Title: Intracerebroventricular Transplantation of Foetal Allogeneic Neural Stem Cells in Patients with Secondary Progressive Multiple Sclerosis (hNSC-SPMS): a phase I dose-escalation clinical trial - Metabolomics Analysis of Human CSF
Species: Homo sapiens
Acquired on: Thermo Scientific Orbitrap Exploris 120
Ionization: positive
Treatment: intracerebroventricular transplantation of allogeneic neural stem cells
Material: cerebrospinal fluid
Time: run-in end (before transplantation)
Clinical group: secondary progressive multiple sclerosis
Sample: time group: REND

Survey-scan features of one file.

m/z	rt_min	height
138.4800	0.03	1.6e5
141.0147	0.03	4.9e4
300.0552	0.03	7.6e4
298.2458	0.03	5.1e4
87.5058	0.04	9.4e4
141.9950	0.04	6.7e4
296.5381	0.04	5.7e4
127.9722	0.04	5.5e4
160.0055	0.04	5.4e4
288.8914	0.04	5.3e4
143.9589	0.05	1.6e5
177.9796	0.05	7.5e4
328.9155	0.05	2.1e5
181.9958	0.05	1.0e5
91.0087	0.05	8.9e4
77.5004	0.05	6.2e4
163.9839	0.05	6.1e4
303.9042	0.05	5.3e4
126.9721	0.06	4.2e5
89.0084	0.06	4.1e5
167.9985	0.06	3.4e5
305.8994	0.06	3.2e5
113.0294	0.06	9.0e4
78.5003	0.06	7.6e4
114.0216	0.06	7.6e4
98.0162	0.06	1.7e5
264.8729	0.06	1.1e5
125.9643	0.06	8.0e4
286.8920	0.06	7.4e4
289.8892	0.06	5.0e4
72.9372	0.06	5.0e4
101.0114	0.07	1.4e5
170.4879	0.07	1.2e5
143.9589	0.07	2.2e5
67.9958	0.07	7.7e4
290.9129	0.07	5.7e4
73.0648	0.07	5.6e4
154.9786	0.07	4.8e4
100.0140	0.08	3.6e5
107.0199	0.08	3.0e5
